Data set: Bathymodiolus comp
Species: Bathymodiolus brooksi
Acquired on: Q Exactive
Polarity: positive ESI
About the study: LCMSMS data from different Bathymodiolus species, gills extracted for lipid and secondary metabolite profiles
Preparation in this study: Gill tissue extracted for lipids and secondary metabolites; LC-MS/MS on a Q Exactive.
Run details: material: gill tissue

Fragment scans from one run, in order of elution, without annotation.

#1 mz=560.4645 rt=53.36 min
# main peaks (10-100%)
560.464, 306.240
# other peaks (0-10%)
59.050, 461.272, 284.259, 364.780, 332.255, 90.977, 86.097, 338.802, 81.070, 351.817

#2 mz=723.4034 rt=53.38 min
# main peaks (10-100%)
469.180, 426.138, 344.157, 372.187, 284.258, 444.148, 66.970, 600.396, 90.977, 66.966, 346.171
# other peaks (0-10%)
470.184, 59.050, 89.060, 467.165, 495.197

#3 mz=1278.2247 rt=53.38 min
# main peaks (10-100%)
637.754, 611.776, 519.852, 655.765, 517.852, 609.772, 635.757, 610.781, 570.674, 636.757
# other peaks (0-10%)
638.753, 596.689, 515.857, 612.778, 90.977, 518.853, 653.765

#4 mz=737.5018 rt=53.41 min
# main peaks (10-100%)
737.502, 168.078, 184.074
# other peaks (0-10%)
146.983, 310.274, 86.097, 90.978, 583.609, 555.442, 212.937, 640.391, 520.732, 89.981, 324.656

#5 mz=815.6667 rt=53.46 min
# main peaks (10-100%)
419.328, 437.339, 420.332
# other peaks (0-10%)
184.074

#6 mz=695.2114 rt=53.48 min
# main peaks (10-100%)
302.867, 284.857, 300.869, 301.870, 681.194, 395.329
# other peaks (0-10%)
90.977, 523.276, 527.270, 258.878, 525.272, 282.860

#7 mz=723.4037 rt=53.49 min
# main peaks (10-100%)
469.180, 426.137, 344.156, 372.185, 284.258, 346.170, 444.149
# other peaks (0-10%)
424.123, 600.398, 470.184, 452.154, 462.165, 467.166

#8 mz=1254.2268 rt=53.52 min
# main peaks (10-100%)
637.754, 611.775, 519.852, 655.765, 517.854, 609.775, 570.677, 639.750, 636.759, 635.755, 613.771, 518.854, 638.755, 610.779, 612.778
# other peaks (0-10%)
596.690, 653.766, 515.856, 520.849, 442.765, 146.982

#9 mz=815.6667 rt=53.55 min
# main peaks (10-100%)
419.328, 437.339, 420.332
# other peaks (0-10%)
66.902, 66.906

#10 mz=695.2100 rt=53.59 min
# main peaks (10-100%)
302.867, 284.856, 300.869, 301.870, 525.273, 523.277, 681.197
# other peaks (0-10%)
395.333, 527.272, 258.878, 266.845, 283.857

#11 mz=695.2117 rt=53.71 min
# main peaks (10-100%)
302.867, 284.856, 300.869, 301.869, 527.274, 66.897, 66.893
# other peaks (0-10%)
90.977, 681.195, 282.858, 523.274, 680.199, 395.331

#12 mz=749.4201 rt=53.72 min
# main peaks (10-100%)
372.187, 495.196, 390.198, 452.153, 146.982
# other peaks (0-10%)
310.274, 184.073, 86.097, 373.191, 567.438, 317.146, 90.977

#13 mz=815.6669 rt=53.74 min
# main peaks (10-100%)
419.328, 437.339, 420.332, 66.905, 66.901, 86.097
# other peaks (0-10%)
476.313, 184.074, 90.977

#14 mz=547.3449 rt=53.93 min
# main peaks (10-100%)
310.274, 547.343, 311.279
# other peaks (0-10%)
69.070, 292.263, 81.071, 95.086

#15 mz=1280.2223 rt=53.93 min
# main peaks (10-100%)
639.752, 613.773, 657.762, 519.851, 611.773, 521.849, 637.754, 517.854, 638.755, 612.775, 655.762, 572.675, 656.763
# other peaks (0-10%)
640.749, 520.854, 518.859, 598.689, 442.765, 614.776, 570.674, 629.766, 444.763, 544.681

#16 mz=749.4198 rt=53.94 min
# main peaks (10-100%)
372.187, 495.197, 452.155, 390.198
# other peaks (0-10%)
184.073, 310.274, 373.191, 146.982, 90.977, 567.435

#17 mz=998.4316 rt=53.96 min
# main peaks (10-100%)
593.454, 146.982, 86.097, 594.455, 571.470, 311.258, 577.794, 577.294, 578.295, 500.312, 578.791
# other peaks (0-10%)
717.441, 568.793, 463.221, 90.977, 609.250, 569.780

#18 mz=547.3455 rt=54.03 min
# main peaks (10-100%)
310.274, 547.343, 311.279
# other peaks (0-10%)
69.071, 292.263, 81.070, 95.086

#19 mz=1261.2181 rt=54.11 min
# main peaks (10-100%)
619.767, 645.746, 523.847, 617.768, 643.748, 644.749, 663.757, 618.770, 525.846, 661.758, 521.849, 662.758, 524.848, 522.852, 578.666, 446.762, 646.747, 616.768
# other peaks (0-10%)
576.670, 104.107, 620.766, 642.753, 602.684, 604.683, 444.768, 527.844, 526.848, 641.753, 577.669, 550.673

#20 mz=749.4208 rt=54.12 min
# main peaks (10-100%)
372.187, 495.195, 452.154, 390.197, 310.275, 184.074
# other peaks (0-10%)
146.982, 373.191

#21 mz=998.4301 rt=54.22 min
# main peaks (10-100%)
593.453, 146.982, 86.097, 594.460, 571.474, 578.294, 717.442
# other peaks (0-10%)
311.258, 568.787, 577.790, 463.223

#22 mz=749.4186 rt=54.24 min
# main peaks (10-100%)
372.187, 495.196, 452.154, 184.073, 390.197
# other peaks (0-10%)
310.274, 86.097, 146.982, 373.190

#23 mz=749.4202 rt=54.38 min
# main peaks (10-100%)
372.187, 495.198, 452.155, 184.073, 390.197, 310.273
# other peaks (0-10%)
146.982, 86.097, 373.190

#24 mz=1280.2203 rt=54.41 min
# main peaks (10-100%)
639.751, 613.773, 657.763, 519.851, 611.775, 637.752, 521.851, 517.853, 612.777, 638.753, 572.670, 520.850, 655.764, 640.752
# other peaks (0-10%)
614.771, 146.982, 104.107, 656.762, 598.689, 570.675, 444.764, 593.453

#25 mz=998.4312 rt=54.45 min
# main peaks (10-100%)
593.453, 146.982, 86.097, 594.456, 571.470, 311.257, 717.445
# other peaks (0-10%)
500.315, 577.296, 577.798, 568.791, 578.295, 476.314

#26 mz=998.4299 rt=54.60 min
# main peaks (10-100%)
593.453, 146.982, 86.097, 594.457, 571.471, 311.258, 717.443
# other peaks (0-10%)
500.312, 476.314, 463.223

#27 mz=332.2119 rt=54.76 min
# main peaks (10-100%)
332.212, 270.270, 304.864, 260.875, 98.984, 303.867, 269.267, 259.877, 286.854
# other peaks (0-10%)
242.864, 268.263, 271.273, 285.856, 258.876, 302.866, 180.864

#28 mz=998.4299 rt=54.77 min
# main peaks (10-100%)
593.453, 146.982, 86.097, 594.456, 571.472, 311.258
# other peaks (0-10%)
717.445, 463.221, 500.314

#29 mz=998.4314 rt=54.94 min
# main peaks (10-100%)
593.454, 146.982, 86.097, 594.457, 311.258, 571.472
# other peaks (0-10%)
717.445, 476.314, 500.313, 577.795, 463.221

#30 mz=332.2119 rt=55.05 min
# main peaks (10-100%)
332.212, 270.270, 304.864, 260.875, 98.985, 269.267, 303.867, 286.854
# other peaks (0-10%)
259.878, 268.263, 271.272, 242.864, 258.877, 285.858, 302.866, 180.864

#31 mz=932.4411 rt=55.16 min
# main peaks (10-100%)
593.453, 146.982, 594.457, 86.097, 311.257, 476.314, 595.461
# other peaks (0-10%)
571.470, 717.437, 572.473, 500.313, 184.073, 104.107, 95.086, 477.317, 81.070

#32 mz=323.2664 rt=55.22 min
# main peaks (10-100%)
262.214, 294.835, 323.266, 232.835
# other peaks (0-10%)
59.050, 263.217, 295.837, 269.892, 276.825, 250.845, 308.243, 300.869

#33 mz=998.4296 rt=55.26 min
# main peaks (10-100%)
593.454, 146.982, 86.097, 594.456, 476.313, 311.258, 571.472
# other peaks (0-10%)
717.445, 477.319, 184.073, 500.314

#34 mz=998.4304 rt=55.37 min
# main peaks (10-100%)
593.454, 146.982, 86.097, 476.314, 594.458, 571.472, 311.258
# other peaks (0-10%)
717.446, 477.318, 500.314, 463.221, 104.107, 184.074

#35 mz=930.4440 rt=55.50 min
# main peaks (10-100%)
593.453, 146.982, 86.097, 594.457, 311.258, 571.471, 476.313
# other peaks (0-10%)
717.451, 184.073, 500.313, 672.740, 578.792, 579.791, 595.741, 596.238, 672.241, 81.070, 266.982, 463.221, 95.086, 569.453, 595.239, 673.249, 604.250, 579.289

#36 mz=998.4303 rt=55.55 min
# main peaks (10-100%)
593.454, 146.982, 86.097, 476.314, 594.457
# other peaks (0-10%)
311.258, 571.473, 717.449, 477.317, 500.314, 184.074, 577.794, 81.070

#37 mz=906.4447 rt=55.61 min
# main peaks (10-100%)
146.982, 569.454, 86.097, 547.472, 476.313, 693.446, 570.458
# other peaks (0-10%)
593.452, 439.222, 548.473, 104.108, 649.224

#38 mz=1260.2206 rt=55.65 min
# main peaks (10-100%)
643.748, 617.769, 615.770, 521.850, 661.758, 641.750, 642.751, 616.771, 523.848, 659.762, 519.851, 146.982, 660.761, 476.315, 525.846, 576.671, 522.852, 593.454, 444.764, 574.672, 104.107, 644.747, 520.855
# other peaks (0-10%)
524.849, 184.074, 569.454, 602.684, 618.778, 575.672, 503.840, 446.763, 594.456, 662.757, 505.835, 547.471, 614.770

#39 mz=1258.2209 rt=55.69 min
# main peaks (10-100%)
641.749, 615.770, 659.761, 639.752, 613.771, 521.849, 519.851, 640.752, 614.775, 523.847, 657.764, 658.763, 574.671, 522.850, 146.982
# other peaks (0-10%)
520.853, 476.313, 104.107, 572.675, 600.686, 642.752, 517.852, 442.766, 616.778, 444.764, 569.455, 546.677, 593.454, 503.835, 573.670, 518.854, 618.698, 660.760, 184.073

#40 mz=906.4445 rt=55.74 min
# main peaks (10-100%)
146.982, 569.453, 86.097, 547.471, 570.457, 476.314, 693.444
# other peaks (0-10%)
439.223, 548.475, 237.221, 593.454, 104.107, 752.516
